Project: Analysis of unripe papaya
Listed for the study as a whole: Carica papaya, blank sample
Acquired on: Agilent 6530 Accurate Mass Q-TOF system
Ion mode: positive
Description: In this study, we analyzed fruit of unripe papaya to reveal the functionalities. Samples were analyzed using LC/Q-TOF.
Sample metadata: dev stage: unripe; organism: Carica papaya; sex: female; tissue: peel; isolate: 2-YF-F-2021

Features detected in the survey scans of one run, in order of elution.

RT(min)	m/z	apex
18.42	131.930	1.4e3
18.46	489.333	1.7e3
18.47	99.927	1.2e3
18.47	246.175	2.0e3
18.48	237.172	2.5e3
18.50	396.186	1.9e3
18.50	111.984	1.6e3
18.50	239.184	1.6e3
18.55	207.087	1.4e3
18.60	131.931	1.2e3
18.61	253.186	2.2e3
18.62	103.955	1.4e3
18.62	262.193	1.4e3
18.64	262.188	1.9e3
18.64	109.944	1.3e3
18.64	248.194	1.4e3
18.64	220.169	1.3e3
18.64	154.969	1.2e3
18.68	124.961	1.3e3
18.70	238.682	2.9e3
18.72	88.932	1.2e3
18.72	245.174	1.8e3
18.73	111.982	1.4e3
18.73	131.930	1.3e3
18.75	369.276	1.4e3
18.75	207.087	1.3e3
18.75	245.170	1.5e3
18.81	131.931	1.5e3
18.81	400.144	1.4e3
18.82	207.086	1.3e3
18.82	158.001	2.9e3
18.85	175.977	1.3e3
18.85	109.944	1.4e3
18.86	154.967	1.2e3
18.87	477.367	2.0e3
18.87	99.927	1.2e3
18.88	87.925	1.5e3
18.89	240.195	2.4e3
18.89	273.182	1.6e3
18.90	133.014	1.5e3
18.91	107.049	1.8e3
18.91	249.060	1.8e3
18.92	254.193	3.0e3
18.92	817.138	1.8e3
18.92	145.050	1.8e3
18.93	109.028	1.3e3
18.93	128.952	1.9e3
18.94	113.963	2.1e3
18.94	477.057	1.5e3
18.94	182.977	1.5e3
18.94	413.156	1.9e3
18.94	253.188	1.3e3
18.95	244.181	2.0e3
18.95	107.052	2.0e3
18.95	159.023	1.4e3
18.98	98.963	1.4e3
18.99	163.130	1.4e3
19.00	172.971	1.3e3
19.00	109.102	1.2e3
19.02	150.045	2.2e3
19.03	175.975	1.7e3
19.03	244.181	1.2e3
19.04	99.926	1.3e3
19.06	694.140	1.3e3
19.07	298.091	1.5e3
19.08	87.925	1.7e3
19.09	151.042	1.6e3
19.10	246.178	2.2e3
19.10	399.138	2.0e3
19.11	239.185	1.3e3
19.11	254.191	1.3e3
19.12	150.046	2.5e3
19.13	207.087	1.3e3
19.14	182.978	1.5e3
19.15	182.981	1.7e3
19.15	121.138	1.6e3
19.21	924.014	3.1e3
19.22	96.961	1.6e3
19.23	177.054	2.9e3
19.24	121.139	2.2e3
19.24	113.963	1.7e3
19.24	157.966	1.3e3
19.24	239.186	1.2e3
19.25	195.064	1.3e3
19.31	109.944	1.3e3
19.32	238.682	2.1e3
19.34	182.982	1.6e3
19.36	140.953	3.0e3
19.38	388.159	2.3e3
19.38	112.958	1.4e3
19.40	59.051	1.2e3
19.42	182.979	1.3e3
19.46	475.352	1.5e3
19.46	131.930	1.6e3
19.47	425.305	1.5e3
19.49	107.070	1.3e3
19.49	425.299	1.2e3
19.50	99.926	1.2e3
19.53	207.086	1.3e3
19.55	182.981	1.4e3
